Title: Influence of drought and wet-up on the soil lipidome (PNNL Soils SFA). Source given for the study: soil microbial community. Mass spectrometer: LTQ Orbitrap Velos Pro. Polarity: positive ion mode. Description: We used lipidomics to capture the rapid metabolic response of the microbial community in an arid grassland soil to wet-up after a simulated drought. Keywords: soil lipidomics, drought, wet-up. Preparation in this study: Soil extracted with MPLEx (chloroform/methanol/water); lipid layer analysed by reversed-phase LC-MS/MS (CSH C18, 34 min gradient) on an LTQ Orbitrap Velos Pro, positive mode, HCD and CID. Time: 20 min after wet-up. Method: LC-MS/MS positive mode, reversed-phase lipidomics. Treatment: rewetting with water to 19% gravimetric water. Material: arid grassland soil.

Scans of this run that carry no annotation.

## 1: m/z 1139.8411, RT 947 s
{"msms": {"1121.9448": 100,"1107.9976": 23,"1104.0258": 15,"994.9691": 16,"854.9254": 13,"853.7224": 9,"662.4287": 26,"661.5455": 24,"644.5491": 14,"643.5878": 19}}

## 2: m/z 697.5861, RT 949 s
{"msms": {"680.5903": 11,"679.6940": 54,"678.8165": 26,"661.6465": 10,"648.6410": 100,"630.6580": 13,"592.6244": 6,"566.5237": 11,"498.4949": 7,"250.1551": 9}}

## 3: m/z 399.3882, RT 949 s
{"msms": {"399.3920": 100,"258.2289": 3,"244.2137": 3,"216.1819": 3,"162.1354": 3,"161.1322": 3,"148.1199": 4,"147.1166": 4,"135.1165": 3,"109.1009": 3}}

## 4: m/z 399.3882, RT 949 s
{"msms": {"381.2352": 63,"316.2690": 48,"288.2891": 67,"259.1696": 57,"258.1577": 94,"257.2634": 55,"245.2065": 49,"244.1786": 100,"243.2319": 50,"216.1909": 46}}

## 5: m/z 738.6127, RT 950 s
{"msms": {"721.5526": 8,"720.6619": 100,"719.7173": 25,"706.7058": 2,"703.6942": 3,"702.7745": 6,"701.8286": 3,"693.7038": 2,"680.6230": 9,"679.5333": 10}}

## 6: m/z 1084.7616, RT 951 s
{"msms": {"1066.8730": 20,"919.8551": 4,"901.8416": 3,"838.7819": 1,"661.4868": 100,"643.4647": 46,"633.4363": 3,"625.5291": 5,"615.5530": 2,"592.4373": 5}}

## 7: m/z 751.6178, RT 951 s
{"msms": {"733.6954": 42,"732.9650": 6,"709.7009": 48,"691.7207": 5,"665.6752": 43,"648.3298": 5,"647.6584": 100,"633.6946": 3,"629.6703": 21,"605.6895": 12}}

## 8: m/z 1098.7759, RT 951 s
{"msms": {"1080.9646": 54,"1066.8953": 20,"898.8409": 63,"862.9314": 11,"766.8114": 100,"689.6700": 20,"675.5847": 40,"661.4966": 43,"657.5584": 14,"643.5200": 13}}

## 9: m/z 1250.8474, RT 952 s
{"msms": {"1232.7417": 46,"1164.8533": 100,"1163.8541": 76,"1105.4285": 15,"1007.5846": 15,"771.6351": 17,"672.9492": 20,"661.1579": 15,"650.6352": 15,"174.0849": 15}}

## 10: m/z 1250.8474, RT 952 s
{"msms": {"1233.0259": 36,"1232.1057": 7,"1219.0720": 3,"1214.8821": 6,"1206.8751": 3,"1196.9490": 2,"1165.0691": 74,"1164.0461": 100,"1163.3651": 14,"822.5952": 2}}

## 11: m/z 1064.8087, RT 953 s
{"msms": {"1046.9006": 100,"1046.0034": 9,"1033.7527": 7,"1032.8817": 9,"1028.9623": 18,"927.8187": 13,"926.7319": 18,"753.0770": 7,"627.4946": 52,"609.6899": 9}}

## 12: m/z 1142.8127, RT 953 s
{"msms": {"1124.9591": 2,"1085.5636": 4,"1084.8914": 100,"1084.2112": 10,"1066.8573": 3,"661.4717": 29,"643.4441": 5}}

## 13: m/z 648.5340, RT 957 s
{"msms": {"630.6111": 100,"606.6335": 14,"592.4507": 35,"524.4817": 9,"507.3778": 16,"498.4236": 7,"478.4054": 8,"296.2515": 7,"252.1295": 7,"250.1334": 14}}

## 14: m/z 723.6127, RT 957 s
{"msms": {"706.5775": 7,"705.6992": 100,"704.7578": 18,"687.7157": 8,"686.6577": 2,"665.7511": 4,"369.3344": 3,"351.2650": 2,"337.2816": 3,"325.2853": 3}}

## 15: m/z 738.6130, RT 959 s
{"msms": {"721.6109": 14,"720.7057": 100,"719.6978": 38,"706.7368": 4,"703.6834": 6,"702.7184": 11,"701.7685": 5,"693.6241": 4,"680.6917": 6,"679.6457": 5}}

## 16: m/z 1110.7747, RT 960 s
{"msms": {"1092.8755": 24,"945.7308": 4,"927.9167": 2,"679.4009": 2,"675.5848": 3,"661.4413": 100,"657.5721": 2,"643.4308": 48,"625.4249": 6,"592.3612": 5}}

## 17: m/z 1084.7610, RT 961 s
{"msms": {"1066.9181": 20,"919.9536": 4,"901.8249": 3,"884.9906": 1,"838.6491": 1,"662.3561": 3,"661.5102": 100,"643.4802": 45,"625.5281": 5,"592.4052": 3}}

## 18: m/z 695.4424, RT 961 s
{"msms": {"647.4205": 54,"639.3793": 86,"591.3589": 70,"583.3173": 100,"565.3035": 7,"535.2960": 39,"527.2546": 52,"509.2440": 14,"471.1916": 10,"260.2364": 16}}

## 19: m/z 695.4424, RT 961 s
{"msms": {"677.6647": 19,"676.8378": 9,"648.2242": 5,"647.4934": 100,"639.4891": 53,"637.7315": 2,"621.4752": 8,"591.4581": 2,"583.4059": 8,"565.4288": 4}}

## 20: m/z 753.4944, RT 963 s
{"msms": {"711.6102": 21,"607.5675": 100,"606.5632": 89,"514.3730": 48,"474.3749": 27,"459.3835": 17,"354.9816": 18,"231.1684": 17,"184.0722": 37,"175.1507": 18}}

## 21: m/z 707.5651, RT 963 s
{"msms": {"689.6520": 27,"688.7224": 7,"679.6348": 6,"608.5305": 59,"594.5103": 100,"590.5534": 9,"576.5903": 13,"477.4296": 14,"344.2410": 11,"231.1084": 17}}

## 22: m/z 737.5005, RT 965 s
{"msms": {"720.7772": 6,"719.6726": 100,"718.7045": 44,"701.6324": 18,"700.7525": 6,"637.7122": 6,"623.7038": 6,"596.6407": 17,"595.5211": 9,"411.4310": 6}}

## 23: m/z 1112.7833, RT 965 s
{"msms": {"1094.8981": 48,"947.8498": 6,"766.8423": 7,"663.4639": 70,"662.4550": 100,"661.4351": 41,"645.5531": 31,"644.4225": 41,"643.4311": 20,"625.5657": 5}}

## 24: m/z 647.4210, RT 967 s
{"msms": {"629.5562": 15,"628.5995": 4,"605.6635": 3,"592.0847": 4,"591.4252": 100,"535.4027": 9}}

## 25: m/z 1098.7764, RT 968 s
{"msms": {"1080.9174": 50,"933.8019": 8,"766.8885": 5,"675.4532": 68,"661.4666": 100,"657.4620": 34,"643.4658": 50,"639.5490": 5,"625.4172": 5,"606.5411": 6}}

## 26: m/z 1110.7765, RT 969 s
{"msms": {"1092.8818": 19,"1052.9559": 4,"945.6957": 3,"927.7900": 3,"679.5001": 2,"661.4363": 100,"647.3967": 2,"643.4174": 52,"625.5411": 6,"592.3351": 4}}

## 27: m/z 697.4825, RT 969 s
{"msms": {"680.5896": 100,"679.8710": 71,"678.7540": 25,"661.7341": 7,"649.5753": 37,"648.6326": 22,"641.4858": 33,"640.5415": 11,"634.5339": 4,"585.4152": 4}}

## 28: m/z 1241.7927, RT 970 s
{"msms": {"1224.0504": 41,"1223.3853": 18,"1113.7754": 100,"967.2552": 7,"966.6268": 74,"864.8076": 17,"853.8314": 22,"826.5236": 50,"713.5009": 19,"536.4828": 13}}

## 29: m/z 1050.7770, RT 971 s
{"msms": {"1032.9087": 27,"937.9015": 2,"919.9395": 5,"901.8159": 3,"719.7346": 1,"645.5059": 3,"627.4550": 100,"609.4636": 38,"591.4874": 4,"558.4269": 5}}

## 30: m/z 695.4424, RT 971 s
{"msms": {"677.6927": 25,"676.8427": 8,"647.5195": 100,"640.2526": 3,"639.4701": 96,"621.4622": 8,"603.7190": 2,"583.3754": 13,"565.3786": 4,"367.3555": 4}}

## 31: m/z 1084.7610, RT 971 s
{"msms": {"1066.9257": 48,"1048.6654": 5,"1040.9570": 3,"919.5575": 4,"661.5048": 100,"647.4464": 46,"643.4651": 41,"629.4515": 26,"625.5312": 4,"592.5927": 5}}

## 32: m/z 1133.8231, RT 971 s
{"msms": {"1115.9292": 100,"1097.9352": 21,"1089.8112": 23,"839.5192": 26}}

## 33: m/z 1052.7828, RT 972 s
{"msms": {"611.4012": 49,"610.3988": 100,"609.3951": 43,"592.3867": 46,"580.4962": 50,"579.4920": 52,"495.4062": 49,"494.4031": 64,"493.3984": 42,"201.1237": 38}}

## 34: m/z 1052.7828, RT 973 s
{"msms": {"1034.9130": 46,"921.8812": 6,"629.5142": 69,"628.5400": 100,"627.5248": 44,"611.5380": 29,"610.5328": 43,"609.5133": 20,"560.5780": 5,"558.5215": 5}}

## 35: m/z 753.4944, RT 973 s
{"msms": {"735.7105": 100,"734.7153": 43,"717.7623": 12,"708.7242": 7,"707.6402": 23,"706.9443": 8,"695.7299": 5,"649.6826": 6,"648.7563": 5,"441.3459": 8}}

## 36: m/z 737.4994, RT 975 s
{"msms": {"720.6633": 7,"719.7009": 100,"718.8039": 45,"701.6648": 12,"596.5725": 36,"595.5840": 13,"582.5668": 62,"380.4655": 6,"255.2291": 23,"227.1910": 16}}

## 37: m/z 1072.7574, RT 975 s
{"msms": {"1055.9728": 37,"1054.9600": 93,"1030.0656": 29,"1028.8892": 59,"960.8468": 66,"959.8450": 100,"941.8466": 27,"804.6385": 43,"649.4706": 28,"580.4988": 26}}

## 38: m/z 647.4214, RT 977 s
{"msms": {"629.6212": 47,"628.6384": 19,"605.8047": 6,"591.4745": 100,"579.5372": 4,"536.4204": 4,"535.3302": 51,"479.3140": 44,"423.2367": 11,"379.3453": 4}}

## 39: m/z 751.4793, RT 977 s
{"msms": {"733.6832": 27,"732.7515": 10,"715.6186": 5,"709.6238": 2,"705.5230": 100,"704.2623": 3,"693.6996": 2,"647.5332": 28,"596.6716": 2,"589.6242": 4}}

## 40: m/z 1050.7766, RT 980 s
{"msms": {"1032.8851": 28,"919.9363": 6,"901.8350": 4,"737.7810": 1,"645.6214": 5,"627.5349": 100,"610.2038": 2,"609.4598": 42,"591.4969": 6,"558.5405": 4}}

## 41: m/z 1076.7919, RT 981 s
{"msms": {"632.4966": 38,"609.3953": 100,"604.5032": 68,"591.3856": 46,"519.4152": 90,"496.3122": 35,"450.3936": 34,"422.3993": 51,"296.1968": 36,"201.1234": 37}}

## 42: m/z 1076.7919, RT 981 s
{"msms": {"1058.9917": 32,"945.7892": 7,"927.9191": 3,"645.4023": 3,"627.4688": 100,"609.4633": 48,"591.4771": 5,"558.4413": 6,"496.3753": 2,"478.4157": 2}}

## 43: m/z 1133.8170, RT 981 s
{"msms": {"1116.1025": 100,"1098.1162": 27,"1044.0228": 11,"949.6306": 11}}

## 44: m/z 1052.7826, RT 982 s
{"msms": {"1034.8754": 55,"921.8148": 6,"629.4608": 71,"628.4564": 100,"627.4540": 48,"611.4883": 30,"610.4885": 34,"609.5035": 25,"592.5528": 5,"559.5072": 6}}

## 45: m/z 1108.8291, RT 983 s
{"msms": {"1091.0363": 5,"1051.8076": 1,"1050.9587": 100,"1050.3232": 11,"1033.0186": 1,"627.5040": 29,"609.5339": 4}}

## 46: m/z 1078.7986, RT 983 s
{"msms": {"611.4036": 58,"610.3981": 100,"609.3960": 46,"606.5117": 40,"605.5079": 43,"593.3878": 37,"520.4182": 78,"497.3189": 36,"423.4018": 41,"201.1232": 41}}

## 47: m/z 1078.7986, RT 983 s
{"msms": {"1060.9353": 43,"1060.3173": 6,"947.8284": 7,"629.4809": 74,"628.5067": 100,"627.5239": 52,"611.5246": 30,"610.5165": 47,"609.4978": 27,"592.5639": 6}}

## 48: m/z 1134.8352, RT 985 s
{"msms": {"1118.1226": 4,"1078.6233": 4,"1077.9379": 100,"1077.0475": 12,"628.4939": 13,"627.4985": 16,"610.6019": 2,"609.5956": 3}}

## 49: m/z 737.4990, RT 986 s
{"msms": {"720.6779": 9,"719.6888": 84,"718.7129": 39,"704.6205": 7,"701.6893": 14,"679.5170": 24,"596.5586": 18,"595.4979": 11,"582.5916": 100,"380.3841": 8}}

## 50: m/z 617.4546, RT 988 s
{"msms": {"599.5206": 28,"581.5220": 2,"561.4425": 3,"549.4318": 100,"533.4663": 5,"531.5217": 4,"493.3474": 9,"481.3844": 3,"409.2605": 3,"353.2914": 5}}

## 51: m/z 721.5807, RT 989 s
{"msms": {"703.6742": 14,"702.6887": 5,"693.6158": 4,"619.5536": 4,"608.5198": 100,"590.5317": 13,"580.5370": 3,"477.4785": 9,"358.2822": 8,"245.1529": 11}}

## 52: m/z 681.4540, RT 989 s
{"msms": {"663.4435": 44,"645.6305": 9,"607.3812": 100,"606.3785": 25,"551.3187": 80,"550.3158": 39,"495.2567": 14,"494.2532": 12,"381.3831": 7,"354.3362": 7}}

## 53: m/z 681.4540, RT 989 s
{"msms": {"664.3876": 5,"663.5473": 100,"662.5863": 61,"625.5387": 7,"624.5641": 5,"609.5139": 3,"608.5524": 3,"607.5428": 7,"606.4532": 4,"540.5791": 2}}

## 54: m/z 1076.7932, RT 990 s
{"msms": {"609.3955": 100,"604.5033": 54,"591.3852": 43,"519.4141": 84,"496.3143": 41,"422.4001": 37,"397.2428": 32,"314.2069": 33,"296.1958": 40,"201.1231": 35}}

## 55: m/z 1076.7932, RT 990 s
{"msms": {"1058.9188": 30,"963.8472": 3,"945.9180": 6,"927.7552": 3,"645.5005": 3,"627.4880": 100,"609.4927": 44,"591.5281": 5,"558.4675": 6,"478.4531": 3}}

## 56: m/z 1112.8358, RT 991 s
{"msms": {"1080.9513": 17,"1044.9252": 8,"980.9534": 11,"898.8486": 48,"866.8663": 6,"862.8453": 10,"844.8578": 7,"766.8044": 100,"734.8166": 12,"702.7728": 8}}

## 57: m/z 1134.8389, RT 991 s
{"msms": {"1117.0173": 7,"1076.8995": 100,"1058.9587": 4,"627.4601": 24,"609.5283": 5}}

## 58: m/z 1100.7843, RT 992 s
{"msms": {"1082.8545": 100,"677.4697": 61,"676.4648": 62,"675.4882": 37,"663.5339": 62,"662.4335": 98,"661.4739": 57,"659.5516": 40,"645.4888": 36,"644.4847": 42}}

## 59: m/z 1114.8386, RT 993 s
{"msms": {"1096.9330": 14,"1083.0333": 31,"1046.9429": 16,"982.9771": 14,"900.8796": 62,"899.8909": 23,"864.8710": 15,"768.8526": 100,"767.9122": 75,"766.8699": 23}}

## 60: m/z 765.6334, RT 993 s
{"msms": {"765.6346": 12,"723.6242": 20,"623.5715": 23,"605.5612": 100,"587.5508": 3,"481.4361": 6,"439.4252": 10,"436.4144": 27,"435.4302": 10,"376.3932": 15}}

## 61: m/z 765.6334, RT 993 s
{"msms": {"748.5939": 2,"747.6547": 50,"723.7661": 44,"707.7555": 2,"705.7911": 4,"665.7476": 64,"648.4440": 4,"647.6896": 100,"629.7210": 22,"605.7486": 12}}

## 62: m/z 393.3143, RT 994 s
{"msms": {"375.3218": 20,"335.2426": 23,"323.2120": 6,"309.1717": 14,"283.2047": 9,"269.1329": 29,"268.1255": 100,"267.1482": 31,"211.0708": 7,"199.0468": 7}}

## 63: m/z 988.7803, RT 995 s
{"msms": {"971.0710": 100}}

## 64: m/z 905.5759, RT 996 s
{"msms": {"905.5763": 58,"627.2809": 100,"626.2725": 47,"595.2550": 3,"567.2599": 49}}

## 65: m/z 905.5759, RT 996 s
{"msms": {"887.7496": 3,"628.3395": 3,"627.3558": 100,"626.5179": 14,"595.3569": 2,"567.3504": 27}}

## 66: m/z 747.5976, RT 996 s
{"msms": {"729.6929": 11,"719.5670": 4,"634.5896": 100,"633.9738": 12,"616.6049": 15,"606.4766": 4,"521.4558": 4,"503.4766": 12,"358.2998": 6,"245.1458": 10}}

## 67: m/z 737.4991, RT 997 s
{"msms": {"720.5710": 13,"719.6644": 100,"718.6870": 39,"705.7064": 5,"701.7010": 13,"700.6307": 4,"691.7130": 5,"679.6837": 10,"582.5906": 42,"380.3654": 7}}

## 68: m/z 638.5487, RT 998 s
{"msms": {"621.6404": 4,"620.6148": 47,"619.6154": 9,"606.6064": 9,"602.6337": 1,"601.8049": 1,"582.3141": 7,"497.5827": 2,"146.1270": 4,"132.0253": 100}}

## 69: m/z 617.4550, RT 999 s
{"msms": {"599.5650": 28,"549.4509": 100,"547.6204": 4,"533.4869": 3,"493.3731": 16,"481.4113": 13,"425.3247": 10,"409.3247": 12,"353.4140": 3,"291.2199": 3}}

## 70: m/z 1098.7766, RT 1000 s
{"msms": {"1080.8491": 31,"933.8275": 5,"679.5754": 3,"675.4800": 53,"661.4462": 100,"657.5521": 22,"647.5482": 9,"643.4883": 51,"625.4792": 4,"592.3765": 4}}

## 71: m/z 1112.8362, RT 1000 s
{"msms": {"1094.9200": 8,"1080.9585": 18,"980.9230": 9,"898.8450": 49,"866.8108": 6,"862.8075": 12,"844.8199": 7,"766.7947": 100,"734.7750": 13,"702.7380": 7}}

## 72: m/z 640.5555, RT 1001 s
{"msms": {"622.6345": 100,"621.6880": 18,"612.5128": 6,"604.6058": 10,"594.6069": 5,"584.3494": 5,"527.3994": 5,"134.0220": 6,"133.0145": 22,"132.0303": 46}}

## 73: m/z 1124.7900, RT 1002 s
{"msms": {"1107.0264": 34,"1066.9250": 5,"959.8959": 5,"675.4796": 60,"661.4576": 100,"657.4632": 30,"643.4852": 46,"639.5622": 4,"625.5037": 6,"592.4601": 4}}

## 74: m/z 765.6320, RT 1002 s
{"msms": {"765.6371": 11,"723.6239": 21,"623.5713": 22,"619.5757": 7,"605.5609": 100,"481.4357": 6,"439.4247": 11,"436.4141": 27,"435.4302": 10,"376.3930": 15}}

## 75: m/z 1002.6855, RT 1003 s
{"msms": {"978.3266": 44,"724.3143": 42,"442.3589": 49,"439.8774": 40,"315.8192": 44,"281.8353": 39,"277.0034": 40,"143.0702": 100,"139.1593": 44,"102.9669": 39}}

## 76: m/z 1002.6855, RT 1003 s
{"msms": {"985.8278": 12,"984.8315": 100,"983.8782": 26,"970.8110": 11,"967.9093": 7,"966.9813": 16,"944.7704": 7,"934.7448": 6,"856.8683": 11,"278.0925": 8}}

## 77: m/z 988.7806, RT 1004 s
{"msms": {"988.7784": 100,"177.0547": 1,"143.0702": 2,"115.0751": 1,"111.0439": 1}}

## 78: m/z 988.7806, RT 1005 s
{"msms": {"970.9857": 100}}

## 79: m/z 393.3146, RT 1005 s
{"msms": {"375.3459": 96,"335.2661": 28,"323.2420": 15,"309.1984": 22,"291.2020": 9,"283.3093": 17,"269.1345": 34,"268.1266": 100,"267.2356": 42,"211.0866": 9}}

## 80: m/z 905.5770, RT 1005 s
{"msms": {"905.5753": 47,"627.2806": 100,"626.2721": 46,"595.2527": 3,"567.2596": 50}}

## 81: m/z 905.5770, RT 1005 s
{"msms": {"887.7365": 7,"886.8142": 2,"869.7184": 1,"628.3321": 3,"627.3647": 100,"626.4969": 15,"595.3647": 1,"567.3356": 26}}

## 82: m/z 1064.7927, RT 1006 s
{"msms": {"1046.8574": 47,"951.8523": 3,"933.7351": 7,"915.7903": 5,"641.4886": 37,"627.4608": 100,"623.4714": 17,"609.4124": 42,"591.4767": 3,"558.4189": 5}}

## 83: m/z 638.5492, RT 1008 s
{"msms": {"622.4180": 1,"621.5534": 3,"620.6133": 14,"619.5316": 2,"606.6384": 2,"582.5316": 1,"444.4869": 1,"146.1368": 2,"132.0471": 100}}

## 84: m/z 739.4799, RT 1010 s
{"msms": {"721.6463": 100,"720.6831": 61,"703.6951": 19,"702.7599": 8,"681.7371": 34,"663.5873": 7,"647.5011": 17,"584.5897": 14,"583.5496": 22,"381.3904": 7}}

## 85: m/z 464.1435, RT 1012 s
{"msms": {"431.0870": 25,"405.3068": 12,"361.0255": 38,"343.0138": 100,"342.0174": 16,"341.0176": 19,"254.2475": 11,"236.2363": 59,"149.0456": 9,"147.0651": 12}}

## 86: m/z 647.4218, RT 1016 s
{"msms": {"647.4211": 82,"591.3591": 100,"535.2961": 59,"479.2339": 8}}

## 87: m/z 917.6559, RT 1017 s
{"msms": {"917.6512": 6,"899.5219": 7,"639.2442": 100,"621.2327": 6,"605.2375": 9,"595.2584": 4,"579.2239": 18,"563.2253": 5,"545.2182": 6,"132.1015": 5}}

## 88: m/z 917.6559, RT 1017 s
{"msms": {"900.6252": 7,"899.6534": 78,"889.7438": 3,"885.8273": 4,"881.8113": 7,"859.8215": 5,"857.7512": 2,"640.1218": 2,"639.3217": 100,"623.4578": 4}}

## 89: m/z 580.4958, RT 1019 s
{"msms": {"562.5811": 6,"562.5097": 11,"341.3169": 4,"324.2899": 9,"267.2676": 45,"157.0162": 62,"139.0057": 100,"120.9950": 22,"109.1006": 6,"95.0851": 4}}

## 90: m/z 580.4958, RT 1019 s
{"msms": {"563.5558": 100,"562.8589": 31,"561.7599": 7,"367.2857": 3,"353.2175": 13,"267.2481": 2}}

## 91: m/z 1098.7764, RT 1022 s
{"msms": {"1098.7716": 100,"796.4272": 6,"693.2590": 7,"680.1539": 7,"633.6598": 7,"592.4968": 11,"471.9368": 8,"440.7190": 6,"347.7315": 7,"183.1164": 7}}

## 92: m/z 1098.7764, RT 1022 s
{"msms": {"1080.9845": 25,"933.8663": 4,"915.9273": 2,"661.4644": 100,"647.4890": 3,"643.4672": 45,"633.4650": 18,"625.4659": 5,"615.4053": 16,"592.4639": 4}}

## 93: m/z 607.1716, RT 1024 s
{"msms": {"311.0974": 19,"299.0610": 10,"281.0506": 32,"237.0789": 49,"225.0424": 11,"221.0841": 9,"207.0320": 9,"181.0709": 9,"163.0603": 100,"149.0447": 9}}

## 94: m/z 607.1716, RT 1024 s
{"msms": {"589.6216": 59,"588.6678": 65,"570.7518": 7,"551.4735": 12,"385.1494": 85,"311.1099": 76,"281.0317": 7,"237.0720": 100,"163.0387": 69,"133.0763": 7}}

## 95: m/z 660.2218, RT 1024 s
{"msms": {"313.0946": 8,"312.0965": 3,"311.0981": 4,"241.0718": 13,"240.0761": 22,"239.0755": 100,"238.0795": 54,"237.0787": 93,"165.0567": 5,"163.0603": 8}}

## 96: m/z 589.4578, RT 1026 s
{"msms": {"571.5803": 100,"570.6074": 50,"553.5981": 9,"531.5845": 17,"385.2332": 15,"375.2737": 22,"295.1799": 9,"277.1799": 43,"265.3132": 8,"179.1069": 17}}

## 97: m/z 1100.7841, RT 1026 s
{"msms": {"1082.9268": 65,"1032.8768": 8,"935.8770": 7,"663.4796": 69,"662.4617": 100,"661.5102": 42,"645.4551": 37,"644.4736": 44,"643.5322": 22,"626.5031": 6}}

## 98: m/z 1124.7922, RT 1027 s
{"msms": {"1124.7811": 100,"777.7103": 5,"646.5048": 5,"643.3807": 9,"618.5212": 14,"533.4291": 10,"469.4454": 5,"447.5460": 5,"443.9666": 6,"247.1579": 5}}

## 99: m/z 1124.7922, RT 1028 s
{"msms": {"1106.9426": 30,"1088.9873": 2,"960.1028": 3,"941.8284": 3,"675.5697": 9,"661.5132": 100,"657.5225": 4,"643.5016": 52,"625.4872": 6,"592.5267": 4}}

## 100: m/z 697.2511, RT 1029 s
{"msms": {"680.4629": 3,"679.6757": 48,"678.7244": 100,"661.7185": 7,"660.7188": 10,"640.4861": 3,"555.6100": 2,"534.5719": 3,"517.5992": 4,"516.5606": 10}}

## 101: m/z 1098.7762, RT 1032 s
{"msms": {"1080.9716": 25,"933.8204": 5,"915.8841": 2,"661.4654": 100,"647.4823": 4,"643.4410": 50,"633.3843": 4,"629.5322": 2,"625.4384": 4,"592.3795": 6}}

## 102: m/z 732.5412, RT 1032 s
{"msms": {"714.6644": 15,"713.6665": 12,"498.5336": 3,"496.4590": 4,"495.3995": 2,"472.3979": 3,"470.3701": 2,"186.0522": 3,"185.0115": 22,"184.0479": 100}}

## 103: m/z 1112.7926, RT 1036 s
{"msms": {"1094.9818": 52,"947.9203": 5,"898.8629": 11,"766.8840": 18,"675.5764": 41,"661.4706": 100,"657.4626": 16,"643.5187": 63,"625.5397": 7,"592.5366": 6}}

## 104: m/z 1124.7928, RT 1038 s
{"msms": {"1106.9292": 50,"1088.9187": 4,"941.7836": 5,"662.0419": 5,"661.4150": 100,"647.4283": 59,"643.4788": 54,"629.4291": 28,"625.5056": 6,"592.4272": 4}}

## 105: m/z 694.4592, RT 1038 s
{"msms": {"677.5804": 72,"676.8328": 100,"675.6867": 20,"658.7023": 9,"657.8035": 2,"553.5688": 7,"532.5714": 2,"514.6219": 5,"454.4024": 2,"184.0276": 5}}

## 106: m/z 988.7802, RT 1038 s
{"msms": {"988.7775": 100,"143.0702": 2}}

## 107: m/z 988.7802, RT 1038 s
{"msms": {"971.0325": 100,"970.0110": 38}}

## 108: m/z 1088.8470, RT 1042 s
{"msms": {"1071.8265": 2,"1071.0098": 100,"1053.7123": 2,"1053.0000": 59,"1035.0162": 2,"845.8665": 1}}

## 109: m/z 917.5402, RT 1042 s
{"msms": {"900.5509": 2,"899.6365": 100,"899.0258": 7,"889.6596": 14,"881.8370": 2,"639.2772": 92,"625.6980": 9,"624.6990": 17,"621.3127": 3,"551.3828": 6}}

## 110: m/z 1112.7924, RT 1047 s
{"msms": {"1094.9899": 31,"1068.9838": 5,"766.8204": 12,"675.4785": 7,"661.5059": 100,"647.4827": 8,"643.6484": 22,"643.0197": 4,"629.5433": 4,"625.3127": 5}}

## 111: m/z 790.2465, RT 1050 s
{"msms": {"772.7391": 100,"771.7614": 72,"754.7686": 28,"741.1082": 52,"503.1176": 68,"445.0323": 19,"429.0643": 40,"371.0833": 24,"355.0501": 17,"281.0271": 18}}

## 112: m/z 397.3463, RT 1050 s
{"msms": {"379.3353": 19,"313.2520": 23,"135.1166": 18,"123.1166": 21,"121.0645": 31,"109.1008": 33,"109.0645": 100,"97.1007": 25,"97.0643": 85,"95.0851": 35}}

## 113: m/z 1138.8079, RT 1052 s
{"msms": {"1120.9783": 45,"1107.0923": 2,"1103.0812": 6,"1081.1139": 4,"973.9938": 3,"944.1202": 3,"675.6495": 3,"661.5021": 100,"643.5096": 31,"625.6353": 3}}

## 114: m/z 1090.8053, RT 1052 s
{"msms": {"1072.9517": 73,"1054.9572": 23,"959.8610": 5,"941.9445": 3,"759.7650": 3,"645.5412": 4,"627.4824": 100,"609.4536": 47,"591.5424": 5,"558.4222": 4}}

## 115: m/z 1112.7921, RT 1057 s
{"msms": {"1094.8810": 25,"947.9958": 4,"929.8922": 4,"766.8239": 2,"675.4945": 10,"661.4675": 100,"657.5368": 6,"643.4755": 43,"625.4578": 5,"592.4429": 4}}

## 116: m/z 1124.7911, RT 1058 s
{"msms": {"1107.0420": 24,"1106.4062": 4,"960.0668": 5,"679.4926": 3,"662.6044": 2,"661.5018": 100,"643.5131": 53,"629.5939": 2,"625.5087": 8,"592.4851": 7}}

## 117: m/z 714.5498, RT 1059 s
{"msms": {"696.6417": 5,"696.3956": 4,"695.6407": 4,"678.6197": 5,"452.3117": 5,"312.3258": 3,"184.0730": 100,"168.0781": 4,"166.0620": 3,"104.1066": 21}}

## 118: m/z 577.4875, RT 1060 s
{"msms": {"560.4880": 6,"559.5467": 69,"558.5804": 37,"541.6408": 8,"531.5726": 5,"367.1965": 100,"327.2945": 8,"265.2196": 13,"211.1364": 13,"156.9695": 9}}
